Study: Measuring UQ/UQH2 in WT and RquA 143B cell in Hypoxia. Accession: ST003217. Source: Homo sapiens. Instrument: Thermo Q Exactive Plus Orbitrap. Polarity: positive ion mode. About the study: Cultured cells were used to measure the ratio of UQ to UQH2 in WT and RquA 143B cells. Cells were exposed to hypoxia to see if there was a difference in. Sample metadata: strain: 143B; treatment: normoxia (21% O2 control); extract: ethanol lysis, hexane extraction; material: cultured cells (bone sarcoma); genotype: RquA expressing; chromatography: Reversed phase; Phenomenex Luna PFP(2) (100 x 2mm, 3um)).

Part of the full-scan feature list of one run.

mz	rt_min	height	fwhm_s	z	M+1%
843.631	4.46	4.2e5	3	-	-
851.669	4.46	3.3e5	6	-	-
705.598	4.46	2.8e5	4	-	-
772.590	4.46	3.5e6	6	1	50
800.628	4.46	6.8e5	6	1	50
864.656	4.46	3.4e5	6	-	-
859.687	4.46	2.7e5	4	-	-
816.647	4.46	3.9e5	4	-	-
764.504	4.46	2.6e5	1	-	-
774.617	4.47	3.5e6	6	-	-
862.630	4.47	4.3e5	6	-	-
760.585	4.47	1.1e7	6	1	46
758.570	4.47	5.7e6	6	1	50
732.554	4.47	5.2e6	6	-	-
744.590	4.47	4.0e6	6	-	-
808.577	4.47	2.7e6	3	1	44
734.568	4.47	2.6e6	5	-	-
706.537	4.47	2.0e6	6	1	41
802.661	4.47	8.7e5	6	1	49
790.608	4.47	7.4e5	3	-	-
848.645	4.47	7.2e5	6	1	60
850.662	4.47	6.8e5	6	-	-
863.677	4.47	6.5e5	2	-	-
703.575	4.47	4.8e5	5	1	68
838.627	4.47	4.6e5	6	1	52
722.600	4.47	4.2e5	6	-	-
889.695	4.47	3.2e5	3	-	-
845.667	4.47	3.0e5	3	-	-
649.633	4.47	2.5e5	4	-	-
871.691	4.47	2.3e5	2	-	-
890.687	4.47	2.2e5	4	-	-
776.631	4.47	1.0e6	5	1	38
605.549	4.47	2.6e5	3	1	47
781.579	4.47	4.3e6	2	1	70
807.595	4.47	2.2e6	1	-	-
813.694	4.47	1.1e6	3	-	-
650.646	4.47	6.6e5	3	1	48
755.555	4.47	3.6e5	4	-	-
815.688	4.47	3.6e5	3	-	-
767.563	4.47	2.4e5	2	-	-
832.665	4.48	9.3e6	5	1	55
784.573	4.48	6.0e6	5	-	-
812.699	4.48	1.8e6	3	-	-
775.623	4.48	1.6e6	6	-	-
690.541	4.48	5.2e5	6	-	-
843.636	4.48	2.6e5	2	-	-
753.585	4.48	8.8e5	3	-	-
754.576	4.48	6.3e5	3	-	-
689.513	4.48	3.5e5	2	-	-
667.530	4.48	2.5e5	2	-	-
717.426	4.48	2.0e5	2	-	-
779.593	4.48	4.6e5	3	-	-
641.512	4.48	2.7e5	2	1	44
663.494	4.48	3.7e5	2	-	-
684.555	4.48	2.3e5	2	1	54
623.521	4.49	2.9e5	2	1	37
808.591	4.49	1.7e6	2	-	-
974.748	4.49	5.4e5	4	1	64
708.541	4.49	2.2e5	6	1	31
624.627	4.49	3.8e5	2	1	51
736.573	4.49	2.7e5	5	-	-
826.675	4.49	2.4e5	6	-	-
733.557	4.49	2.2e6	6	-	-
748.610	4.49	2.2e6	6	1	37
824.658	4.49	8.0e5	6	-	-
754.551	4.49	6.0e5	2	-	-
766.568	4.50	7.0e5	3	-	-
830.714	4.50	3.2e5	2	1	51
996.731	4.50	3.2e5	4	1	56
807.647	4.50	9.6e5	1	-	-
846.680	4.50	9.3e5	2	1	54
780.558	4.50	7.2e5	6	-	-
825.678	4.50	4.2e5	1	-	-
852.687	4.50	3.7e5	4	1	51
607.390	4.51	3.6e5	2	-	-
856.577	4.51	3.2e5	4	1	57
629.374	4.51	2.1e5	1	1	38
768.589	4.51	6.8e6	6	-	-
796.616	4.51	2.8e6	6	1	50
794.599	4.51	2.8e6	6	1	50
834.606	4.51	2.0e6	2	-	-
790.578	4.51	9.5e5	3	-	-
766.562	4.51	8.9e5	2	-	-
743.577	4.51	6.8e5	6	-	-
688.624	4.51	5.9e5	2	1	45
756.550	4.51	3.5e5	7	1	51
666.641	4.51	3.1e5	2	1	41
715.539	4.51	3.0e5	3	-	-
764.532	4.51	2.9e5	5	-	-
842.667	4.51	2.9e5	6	-	-
863.659	4.51	2.6e5	1	-	-
785.576	4.51	2.9e6	5	-	-
770.602	4.51	2.3e6	6	1	39
812.611	4.51	1.6e6	4	1	40
836.603	4.51	8.4e5	2	1	43
694.566	4.51	4.7e5	6	1	26
799.668	4.51	3.6e5	1	-	-
686.607	4.51	4.4e5	2	1	49
615.623	4.51	2.2e5	2	1	47
608.419	4.51	8.1e5	1	1	43
792.579	4.52	2.2e6	2	-	-
812.603	4.52	1.6e6	1	-	-
742.574	4.52	1.5e6	6	-	-
659.528	4.52	1.1e6	1	1	54
819.605	4.52	6.1e5	7	-	-
714.537	4.52	5.0e5	3	-	-
825.661	4.52	3.1e5	1	-	-
691.539	4.52	3.1e5	6	-	-
699.552	4.52	3.1e5	2	-	-
820.629	4.52	1.7e6	6	1	57
631.498	4.52	8.8e5	2	1	44
806.562	4.52	4.5e5	3	-	-
793.598	4.52	1.6e6	2	-	-
813.604	4.53	5.3e5	1	-	-
767.594	4.53	1.1e6	3	-	-
661.438	4.55	2.3e5	2	1	46
647.459	4.56	1.1e6	1	1	47
834.604	4.56	5.3e5	1	-	-
644.597	4.56	2.6e5	3	-	-
626.590	4.56	2.4e5	2	-	-
806.554	4.57	3.7e5	4	1	50
627.455	4.58	3.7e5	2	1	40
860.712	4.58	3.4e5	1	-	-
838.729	4.58	2.9e5	2	1	65
861.703	4.58	2.2e5	2	-	-
834.692	4.60	1.9e6	1	1	55
812.709	4.61	2.1e6	4	1	54
795.714	4.61	4.9e5	2	-	-
628.621	4.61	2.3e5	7	-	-
623.386	4.62	4.2e5	2	1	41
835.676	4.62	6.0e5	2	-	-
794.713	4.63	8.5e5	2	-	-
628.618	4.64	2.8e5	1	-	-
663.454	4.65	6.9e7	3	1	46
607.391	4.65	2.3e6	2	1	42
663.220	4.65	4.6e5	3	1	50
663.688	4.65	4.1e5	2	1	51
722.503	4.65	2.1e5	3	-	-
750.521	4.65	6.2e5	4	1	53
680.480	4.65	1.2e7	3	1	48
685.434	4.65	5.8e6	2	1	47
708.511	4.65	4.8e6	4	1	49
736.542	4.65	4.3e6	3	1	52
701.409	4.65	1.8e6	1	1	41
726.461	4.65	9.4e5	2	1	51
731.488	4.65	4.0e5	3	-	-
836.589	4.65	2.4e5	2	-	-
683.488	4.65	2.6e5	3	1	15
609.398	4.65	2.2e5	2	1	17
836.564	4.66	2.7e5	1	-	-
814.698	4.66	2.5e5	1	-	-
834.598	4.66	4.1e5	1	-	-
763.577	4.66	3.2e5	4	-	-
764.548	4.66	2.3e5	2	-	-
806.570	4.67	2.2e5	3	-	-
612.611	4.68	9.9e5	3	1	47
614.623	4.68	8.4e5	12	1	41
812.699	4.70	7.0e5	3	-	-
836.681	4.70	2.9e5	2	1	48
814.704	4.70	2.8e5	2	-	-
740.556	4.70	6.3e5	4	1	47
610.596	4.71	2.8e5	12	1	52
617.507	4.71	3.0e5	2	1	39
742.572	4.71	7.1e5	3	1	47
820.616	4.71	5.1e5	3	-	-
714.539	4.71	3.4e5	4	1	45
821.631	4.71	3.3e5	4	-	-
767.574	4.71	2.2e5	4	-	-
848.689	4.71	2.1e5	3	1	69
646.613	4.71	4.4e6	2	1	45
628.602	4.71	3.6e6	2	1	48
668.595	4.71	2.1e6	2	1	48
692.559	4.71	1.9e6	3	1	42
620.598	4.71	1.5e6	4	1	45
602.587	4.71	1.5e6	4	-	-
796.613	4.71	1.4e6	3	-	-
811.599	4.71	8.2e5	3	1	61
834.598	4.71	7.5e5	5	1	57
721.592	4.71	7.5e5	3	1	18
795.595	4.71	6.8e5	2	-	-
809.584	4.71	5.1e5	4	-	-
749.619	4.71	3.6e5	3	1	15
763.598	4.71	3.4e5	4	-	-
754.540	4.71	3.1e5	5	-	-
819.604	4.71	2.9e5	4	-	-
791.569	4.71	2.6e5	4	-	-
776.640	4.71	2.2e5	3	1	28
690.537	4.71	2.1e5	3	1	37
816.593	4.71	2.1e5	2	-	-
807.567	4.72	2.7e5	4	-	-
603.597	4.72	5.4e5	4	-	-
670.605	4.72	2.5e5	2	1	19
642.578	4.72	7.4e5	3	-	-
604.606	4.73	2.7e5	7	-	-
643.589	4.73	3.0e5	2	-	-
622.613	4.80	2.6e5	4	1	45
634.614	4.81	8.6e5	4	1	46
616.603	4.81	7.6e5	5	1	45
628.621	4.84	2.4e5	10	-	-
863.692	4.85	2.4e5	13	-	-
608.596	4.85	2.3e5	4	1	52
656.593	4.85	2.3e5	5	1	49
862.723	4.86	2.3e5	5	-	-
603.522	4.86	3.4e5	4	1	37
791.571	4.87	2.4e5	4	-	-
647.459	4.87	4.4e6	2	1	49
740.556	4.87	7.0e5	4	1	45
832.577	4.87	3.5e5	5	1	53
806.565	4.88	5.4e5	5	-	-
835.597	4.88	4.4e5	21	-	-
780.554	4.88	3.9e5	5	-	-
790.568	4.88	5.3e5	4	-	-
714.539	4.88	3.5e5	4	1	45
816.576	4.88	2.1e5	4	-	-
750.407	4.88	5.5e5	4	1	51
670.610	4.89	2.7e6	3	1	48
610.184	4.90	2.8e6	3	1	58
648.629	4.91	8.0e6	5	1	48
630.618	4.91	7.5e6	5	1	47
656.634	4.92	2.0e5	4	1	55
674.644	4.92	2.9e5	3	1	47
604.604	4.95	2.1e6	4	1	42
644.592	4.95	3.3e5	4	1	45
622.614	4.96	2.0e6	4	1	45
632.630	4.98	1.3e6	9	-	-
610.610	4.98	2.1e5	1	-	-
606.619	5.01	4.2e5	5	1	39
628.625	5.02	2.8e5	9	-	-
650.644	5.03	1.1e6	5	1	46
644.635	5.03	2.9e5	6	1	44
626.626	5.03	2.1e5	20	1	52
662.645	5.04	3.4e5	5	1	51
624.628	5.07	2.8e5	6	-	-
636.629	5.09	7.2e5	5	1	48
658.610	5.09	2.4e5	3	1	48
618.618	5.10	6.7e5	5	1	47
600.609	5.14	2.3e5	5	1	52
616.588	5.15	2.3e5	3	1	22
615.571	5.16	5.2e5	4	-	-
658.650	5.17	6.8e5	5	-	-
676.660	5.17	8.5e5	4	1	50
616.588	5.17	2.3e5	4	-	-
659.653	5.18	3.2e5	5	-	-
684.203	5.18	2.1e6	3	1	65
615.586	5.20	3.8e5	3	-	-
650.645	5.22	5.3e6	5	1	48
632.634	5.22	5.2e6	5	1	47
672.626	5.22	9.6e5	4	1	45
864.680	5.23	2.9e5	4	1	58
634.646	5.26	1.2e6	6	1	38
608.640	5.26	2.2e5	3	1	42
615.622	5.27	2.4e5	5	-	-
664.660	5.41	2.5e5	6	1	53
646.650	5.41	2.3e5	7	-	-
615.631	5.55	3.1e5	55	-	-
628.632	5.55	2.7e5	104	1	49
636.665	5.58	4.6e5	4	1	49
678.676	5.60	4.2e5	7	1	47
848.691	5.60	6.2e6	4	1	66
660.665	5.60	3.8e5	7	1	46
870.580	5.70	2.4e5	4	-	-
758.222	5.72	6.4e5	5	1	72
722.497	5.80	2.1e5	56	1	54
790.571	5.81	2.3e5	4	-	-
764.517	5.97	2.8e5	55	-	-
780.559	5.97	2.7e5	269	-	-
832.240	6.58	4.4e5	7	1	78
906.258	7.64	2.8e5	10	1	89
748.610	8.87	3.4e5	2	-	-
748.634	8.90	3.4e5	1	-	-
748.610	8.94	3.3e5	2	-	-
756.549	9.70	3.9e5	83	1	44
832.580	9.70	3.6e5	161	-	-
862.648	9.71	3.2e5	1	-	-
826.680	9.71	2.4e5	0	-	-
748.511	9.71	1.0e7	1	1	50
790.529	9.71	4.8e6	2	1	55
780.590	9.71	2.5e6	3	1	55
850.667	9.71	7.4e5	5	1	58
723.504	9.71	4.8e5	2	-	-
860.630	9.71	4.3e5	3	1	58
868.675	9.71	2.1e5	3	-	-
718.575	9.71	1.7e7	8	1	46
766.538	9.71	9.2e6	3	1	49
810.600	9.71	7.1e6	6	1	47
692.560	9.71	6.1e6	9	1	40
740.524	9.71	5.4e6	2	1	45
794.606	9.71	5.1e6	6	1	51
796.618	9.71	4.9e6	5	1	47
768.587	9.71	4.8e6	5	1	51
784.585	9.71	4.0e6	6	1	45
758.570	9.71	3.4e6	8	-	-
812.612	9.71	3.4e6	6	-	-
773.606	9.71	2.6e6	7	-	-
834.602	9.71	2.4e6	4	1	53
836.619	9.71	2.4e6	6	1	47
775.622	9.71	2.3e6	3	-	-
820.623	9.71	1.8e6	6	1	50
764.511	9.71	1.6e6	2	1	56
822.632	9.71	1.6e6	6	1	47
742.574	9.71	1.2e6	5	1	46
824.651	9.71	1.1e6	5	-	-
838.638	9.71	1.1e6	7	1	44
722.510	9.71	8.7e5	2	-	-
818.602	9.71	7.7e5	6	1	64
801.631	9.71	7.5e5	3	-	-
776.636	9.71	6.6e5	4	1	22
752.552	9.71	5.5e5	3	-	-
778.559	9.71	5.5e5	3	-	-
625.518	9.71	5.2e5	8	1	43
825.666	9.71	4.8e5	5	-	-
756.570	9.71	4.8e5	3	-	-
864.659	9.71	4.0e5	5	1	50
842.682	9.71	3.9e5	3	1	45
614.624	9.71	3.2e5	0	1	30
848.666	9.71	3.1e5	1	1	53
845.682	9.71	2.9e5	1	-	-
828.692	9.71	2.7e5	1	-	-
607.497	9.71	2.5e5	1	-	-
892.682	9.71	2.4e5	1	1	60
649.519	9.71	2.4e5	2	1	41
870.692	9.71	2.2e5	3	1	69
714.529	9.71	2.1e5	2	-	-
792.571	9.71	1.5e6	6	-	-
802.676	9.71	1.1e6	6	1	53
605.548	9.71	9.7e5	3	-	-
730.577	9.71	6.5e5	7	1	51
805.428	9.71	4.0e5	1	-	-
702.543	9.71	3.1e5	3	-	-
833.582	9.71	2.2e5	8	-	-
690.508	9.72	1.6e6	5	1	42
806.585	9.72	5.8e5	3	-	-
785.027	9.72	3.2e5	3	-	-
754.571	9.72	7.7e5	3	-	-
722.600	9.72	6.8e5	2	-	-
728.556	9.72	3.0e5	3	-	-
840.655	9.72	2.8e5	1	-	-
844.686	9.72	2.3e5	2	-	-
814.694	9.72	1.6e6	7	-	-
803.499	9.72	4.4e5	2	-	-
806.056	9.72	3.7e5	3	-	-
822.474	9.72	3.2e5	2	-	-
805.039	9.72	2.7e5	3	-	-
901.511	9.72	2.6e5	3	-	-
606.549	9.72	4.3e5	3	-	-
793.037	9.72	3.9e5	3	-	-
804.467	9.72	3.3e5	2	-	-
753.546	9.72	3.2e5	3	-	-
800.051	9.72	3.2e5	2	-	-
784.026	9.72	3.1e5	2	-	-
847.482	9.72	2.7e5	1	-	-
819.065	9.72	2.5e5	1	-	-
861.649	9.72	2.1e5	1	-	-
808.067	9.72	4.0e5	3	-	-
787.049	9.72	3.0e5	2	-	-
786.042	9.72	2.9e5	2	-	-
828.067	9.72	2.1e5	2	1	70
849.514	9.73	4.7e5	2	1	78
755.556	9.73	4.0e5	1	-	-
770.044	9.73	2.9e5	3	-	-
824.469	9.73	2.5e5	2	-	-
890.519	9.73	2.5e5	2	1	74
782.566	9.73	2.1e6	26	-	-
782.047	9.73	1.1e6	3	-	-
807.059	9.73	4.6e5	2	-	-
794.052	9.73	4.2e5	2	-	-
774.048	9.73	3.5e5	3	-	-
823.452	9.73	3.4e5	1	-	-
804.044	9.73	2.7e5	1	-	-
827.064	9.73	2.2e5	1	-	-
798.033	9.73	2.2e5	2	-	-
808.588	9.73	1.2e6	4	1	65
783.040	9.73	7.5e5	3	-	-
862.494	9.73	6.9e5	2	-	-
864.509	9.73	6.2e5	2	1	47
796.057	9.73	6.1e5	3	-	-
795.054	9.73	5.8e5	3	-	-
809.073	9.73	4.1e5	2	1	78
815.075	9.73	3.7e5	1	-	-
805.586	9.73	3.2e5	2	-	-
820.066	9.73	3.2e5	2	-	-
760.044	9.73	2.7e5	3	-	-
757.566	9.73	2.6e5	3	-	-
876.518	9.73	2.2e5	2	1	67
875.506	9.73	2.1e5	3	-	-
769.043	9.73	6.2e5	3	-	-
803.060	9.73	4.7e5	3	1	59
847.470	9.73	2.4e5	1	-	-
846.492	9.73	2.2e5	1	-	-
848.498	9.73	3.9e5	2	-	-
815.069	9.73	3.9e5	2	-	-
779.016	9.73	2.3e5	2	-	-
804.603	9.73	2.0e5	1	-	-
863.510	9.73	8.5e5	2	-	-
788.046	9.73	4.5e5	3	-	-
801.051	9.73	3.7e5	3	-	-
816.084	9.73	3.3e5	1	-	-
889.517	9.73	2.7e5	2	-	-
799.047	9.73	2.7e5	2	-	-
813.067	9.73	2.3e5	1	-	-
